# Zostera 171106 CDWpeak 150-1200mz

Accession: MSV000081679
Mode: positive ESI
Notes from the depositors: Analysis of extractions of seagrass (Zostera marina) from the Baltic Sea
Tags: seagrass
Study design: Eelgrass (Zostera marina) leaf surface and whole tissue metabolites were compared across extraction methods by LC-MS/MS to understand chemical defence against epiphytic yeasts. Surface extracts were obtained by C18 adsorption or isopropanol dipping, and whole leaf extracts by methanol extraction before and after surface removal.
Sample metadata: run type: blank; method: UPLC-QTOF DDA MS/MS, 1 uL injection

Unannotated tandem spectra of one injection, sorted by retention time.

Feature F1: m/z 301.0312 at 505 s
162.047 [25.8]
189.131 [42.4]
201.996 [25.8]
207.177 [43.3]
234.080 [98.6]
240.239 [37.8]
248.166 [35.9]
259.893 [35.0]
262.016 [24.9]
263.010 [29.5]
264.196 [100.0]
264.206 [60.7]
282.149 [31.3]
283.237 [31.3]
286.221 [55.3]

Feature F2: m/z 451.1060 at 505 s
169.048 [16.4]
173.156 [13.6]
191.044 [15.6]
193.037 [11.7]
285.232 [12.0]
288.169 [17.0]
289.142 [13.1]
289.157 [15.0]
319.225 [11.7]
324.179 [17.8]
329.171 [12.5]
348.354 [18.9]
368.113 [26.2]
369.111 [18.9]
370.118 [11.7]
371.169 [100.0]
372.170 [22.0]
379.201 [12.0]
409.246 [35.9]
410.269 [12.8]
411.247 [12.2]
412.272 [16.4]
413.143 [13.6]
413.260 [35.8]
413.275 [46.2]
417.344 [12.0]
419.224 [11.4]

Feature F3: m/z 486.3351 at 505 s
189.042 [60.3]
208.027 [24.4]
218.193 [24.8]
259.179 [21.5]
287.151 [22.8]
294.205 [21.8]
303.193 [14.9]
311.154 [21.1]
322.207 [15.7]
333.062 [15.7]
348.936 [14.9]
364.107 [23.6]
365.144 [17.8]
366.084 [17.5]
366.110 [61.0]
367.099 [78.4]
367.359 [17.0]
390.071 [15.7]
394.350 [14.9]
397.296 [19.4]
405.165 [19.4]
406.171 [17.0]
407.127 [69.3]
408.105 [22.8]
408.133 [43.0]
415.173 [14.5]
423.047 [21.1]
446.302 [27.3]
450.408 [100.0]
451.425 [35.2]
474.401 [18.2]

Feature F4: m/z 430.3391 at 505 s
310.283 [2.7]
311.294 [100.0]
312.295 [14.2]
412.286 [9.0]

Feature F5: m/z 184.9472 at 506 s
165.092 [92.7]
168.991 [100.0]
169.115 [58.5]
171.141 [46.3]
173.080 [48.8]
178.121 [87.8]

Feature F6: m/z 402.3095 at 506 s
283.264 [100.0]
284.269 [18.3]
339.381 [2.2]
353.410 [2.4]
365.396 [3.8]
383.408 [40.6]

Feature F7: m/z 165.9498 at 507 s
152.992 [100.0]

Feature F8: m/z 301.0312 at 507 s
154.909 [54.7]
161.139 [54.7]
163.111 [68.7]
218.895 [50.0]
219.990 [60.9]
240.232 [77.1]
255.271 [54.7]
259.009 [57.8]
259.057 [62.9]
264.189 [100.0]
273.274 [73.4]
284.300 [54.7]
285.220 [78.1]
286.183 [82.8]
286.214 [67.2]
295.193 [60.9]

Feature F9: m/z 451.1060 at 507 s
163.144 [9.1]
169.041 [5.9]
169.051 [15.3]
191.041 [8.3]
219.215 [8.0]
223.090 [7.1]
243.886 [8.0]
285.237 [13.5]
297.141 [6.8]
307.185 [6.7]
323.190 [6.4]
327.176 [6.1]
328.189 [6.5]
368.090 [9.9]
369.105 [14.2]
371.162 [100.0]
372.172 [5.8]
372.194 [6.4]
389.207 [6.5]
390.827 [5.6]
409.231 [7.7]
411.062 [12.0]
412.296 [5.9]
413.162 [6.2]
413.176 [8.1]
413.266 [30.2]
435.277 [9.5]
436.360 [8.9]
439.873 [11.3]

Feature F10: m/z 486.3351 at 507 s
189.036 [30.7]
189.045 [29.3]
217.058 [27.1]
221.120 [27.8]
262.265 [52.8]
268.271 [35.0]
272.160 [36.4]
310.307 [29.3]
323.086 [32.9]
329.212 [29.3]
333.213 [27.1]
358.231 [25.7]
363.202 [43.6]
365.146 [48.8]
365.158 [53.6]
366.108 [72.8]
366.150 [38.6]
367.104 [53.0]
367.123 [29.1]
367.811 [26.4]
395.219 [35.7]
407.137 [65.2]
407.709 [27.1]
408.128 [83.5]
430.319 [40.0]
430.451 [32.1]
433.313 [26.4]
450.412 [100.0]
451.411 [54.3]
468.372 [39.3]
469.453 [32.9]

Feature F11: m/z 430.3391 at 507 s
310.284 [2.9]
311.295 [100.0]
312.300 [15.5]

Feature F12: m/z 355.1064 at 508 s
175.135 [28.4]
184.889 [11.1]
227.036 [12.3]
233.031 [11.5]
237.051 [15.6]
254.865 [100.0]
255.863 [19.0]
256.892 [15.9]
270.914 [11.8]
272.879 [72.9]
273.816 [10.5]
273.829 [12.8]
295.893 [24.5]
312.274 [10.6]
313.177 [9.4]
313.213 [12.7]
313.238 [10.1]
313.911 [14.4]
315.089 [11.8]
315.121 [10.8]
315.194 [11.8]
315.234 [26.4]
317.093 [15.6]
317.170 [9.9]
321.222 [10.3]
340.357 [19.2]

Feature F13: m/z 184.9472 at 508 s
157.099 [88.0]
159.109 [72.0]
166.033 [100.0]
166.128 [80.0]
167.139 [100.0]
171.081 [84.0]

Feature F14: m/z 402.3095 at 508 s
283.263 [100.0]
284.266 [17.6]
353.401 [3.6]
383.408 [30.4]

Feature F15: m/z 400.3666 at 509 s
283.263 [85.1]
284.267 [13.6]
311.296 [3.0]
352.395 [6.4]
353.405 [2.4]
364.393 [11.3]
365.402 [2.2]
382.405 [100.0]
383.406 [20.2]
384.417 [2.6]

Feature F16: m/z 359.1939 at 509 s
358.271 [0.6]
358.368 [0.7]
358.980 [0.6]
359.240 [100.0]

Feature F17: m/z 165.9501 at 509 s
153.070 [100.0]

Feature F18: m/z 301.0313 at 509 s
177.103 [50.0]
201.167 [75.8]
217.886 [82.7]
218.886 [100.0]
221.012 [58.6]
222.866 [50.0]
231.090 [58.6]
240.187 [51.7]
240.235 [68.7]
254.202 [93.0]
258.924 [51.7]
259.179 [51.7]
259.235 [62.6]
261.076 [56.9]
282.067 [53.4]
282.280 [81.0]
283.234 [77.6]
286.204 [75.8]

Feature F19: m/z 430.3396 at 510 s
311.294 [100.0]
312.299 [14.6]
313.307 [2.5]

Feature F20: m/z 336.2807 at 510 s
151.148 [38.7]
163.144 [31.5]
180.965 [29.2]
215.893 [100.0]
223.208 [29.2]
241.232 [28.6]
263.240 [48.8]
266.268 [30.9]
296.164 [32.1]
297.240 [95.8]
301.290 [78.5]
303.304 [97.6]
310.689 [32.7]
319.301 [66.1]
320.186 [38.1]
320.304 [35.1]
321.313 [66.2]
322.268 [35.7]
336.285 [28.6]

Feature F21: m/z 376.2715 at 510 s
235.137 [18.6]
243.059 [20.9]
243.157 [24.3]
245.074 [18.1]
255.220 [23.2]
263.085 [19.2]
314.189 [19.2]
319.282 [17.5]
332.203 [17.5]
335.168 [32.2]
336.312 [23.7]
337.101 [23.7]
337.166 [43.5]
338.352 [23.2]
339.160 [100.0]
358.247 [22.0]
360.164 [20.9]

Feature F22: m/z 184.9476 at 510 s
153.080 [44.7]
155.096 [70.2]
157.062 [61.7]
166.150 [44.7]
168.861 [100.0]
169.089 [61.7]
169.099 [53.2]
173.088 [42.6]

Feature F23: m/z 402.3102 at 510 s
283.265 [100.0]
284.267 [15.1]
383.410 [13.1]

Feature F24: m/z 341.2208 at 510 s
240.232 [10.8]
241.238 [2.6]
298.274 [2.5]
301.075 [100.0]
302.079 [13.2]
322.279 [2.1]
341.226 [2.8]

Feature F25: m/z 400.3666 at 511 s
283.264 [100.0]
284.255 [2.2]
284.269 [11.0]
364.392 [6.8]
382.406 [40.3]
383.409 [11.7]

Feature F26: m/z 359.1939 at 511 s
358.217 [0.6]
359.240 [100.0]

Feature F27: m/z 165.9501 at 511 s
165.065 [1.7]
165.073 [1.4]
165.084 [1.9]
165.100 [0.8]
165.130 [1.6]
165.137 [2.4]
165.982 [100.0]
166.078 [1.5]
166.096 [1.1]
166.123 [2.1]

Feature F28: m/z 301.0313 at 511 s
159.116 [42.7]
161.131 [33.9]
176.920 [35.0]
184.139 [79.7]
191.141 [44.9]
197.887 [32.8]
212.229 [36.1]
255.189 [36.1]
257.230 [100.0]
259.057 [32.8]
261.107 [41.6]
262.122 [42.7]
286.218 [44.9]
287.235 [32.8]

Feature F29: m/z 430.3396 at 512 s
310.284 [3.8]
311.295 [100.0]
312.300 [15.4]

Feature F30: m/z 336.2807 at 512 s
163.140 [10.1]
163.149 [12.7]
177.165 [9.6]
187.008 [11.3]
191.181 [11.1]
196.138 [13.8]
205.198 [18.4]
218.986 [12.6]
226.221 [12.8]
233.229 [21.5]
235.242 [11.6]
237.226 [12.1]
240.227 [11.0]
297.243 [18.8]
299.256 [29.9]
301.292 [53.1]
302.302 [13.1]
303.302 [46.9]
303.316 [17.9]
319.290 [44.3]
319.301 [100.0]
320.287 [12.3]
320.301 [12.6]
321.318 [20.1]
322.316 [15.2]

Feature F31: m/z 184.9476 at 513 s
157.110 [100.0]
160.955 [32.3]
167.035 [32.3]
167.143 [33.9]
176.972 [79.1]

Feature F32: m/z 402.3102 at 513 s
283.264 [100.0]
284.269 [16.7]
360.345 [10.8]
361.346 [2.5]
383.399 [2.8]

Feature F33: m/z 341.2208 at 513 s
240.232 [7.6]
298.273 [2.7]
301.075 [100.0]
301.142 [4.3]
302.081 [14.5]
303.083 [2.6]

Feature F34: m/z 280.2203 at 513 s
151.146 [2.8]
161.132 [4.9]
163.147 [4.3]
165.164 [6.0]
170.155 [2.2]
175.148 [4.8]
179.180 [5.6]
189.164 [3.5]
217.197 [2.0]
221.226 [2.2]
245.226 [67.3]
246.230 [9.6]
263.236 [100.0]
264.240 [15.9]

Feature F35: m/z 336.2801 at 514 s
151.146 [2.2]
161.134 [3.6]
175.148 [4.2]
189.164 [3.7]
212.201 [2.2]
219.211 [2.6]
235.242 [3.5]
263.237 [2.8]
301.290 [40.6]
302.296 [7.4]
319.299 [100.0]
320.302 [16.3]
321.309 [2.9]

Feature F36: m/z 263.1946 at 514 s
151.145 [7.0]
161.133 [11.8]
163.147 [12.5]
165.156 [5.2]
165.165 [5.7]
175.148 [13.7]
189.161 [4.4]
217.196 [3.8]
245.225 [100.0]
246.230 [18.0]

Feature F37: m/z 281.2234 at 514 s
151.148 [2.8]
156.138 [2.0]
161.131 [6.3]
163.146 [5.3]
165.163 [7.8]
175.149 [4.7]
179.177 [4.7]
184.168 [3.0]
189.163 [3.4]
198.187 [2.3]
245.226 [68.4]
246.229 [15.0]
263.236 [100.0]
264.240 [18.2]

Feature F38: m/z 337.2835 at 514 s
151.112 [2.1]
151.145 [2.3]
156.137 [2.5]
161.132 [4.6]
163.148 [5.7]
165.162 [3.1]
175.144 [3.6]
189.163 [3.0]
191.180 [2.4]
198.187 [2.2]
205.196 [4.8]
212.201 [2.5]
219.215 [3.5]
221.226 [3.1]
235.240 [2.1]
240.233 [3.7]
254.247 [2.1]
277.287 [2.1]
301.289 [43.6]
302.294 [14.4]
319.299 [100.0]
320.303 [27.9]
321.311 [2.4]

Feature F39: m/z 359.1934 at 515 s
172.115 [88.4]
342.333 [100.0]
343.339 [22.6]

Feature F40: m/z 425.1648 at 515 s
240.239 [3.7]
281.128 [4.8]
281.139 [4.4]
301.150 [6.9]
309.280 [100.0]
310.283 [13.8]
310.294 [4.9]
311.291 [6.4]
311.300 [11.0]
312.302 [6.4]
324.329 [17.3]
325.331 [7.8]
326.230 [4.3]
339.093 [6.2]
343.130 [3.8]
345.198 [5.5]
353.244 [5.4]
365.194 [23.6]
365.208 [12.8]
366.205 [11.4]
383.206 [8.9]
385.164 [10.9]
385.187 [9.8]
386.134 [4.6]
387.137 [7.2]
387.180 [5.6]
409.320 [3.9]
410.429 [7.6]
410.453 [8.6]
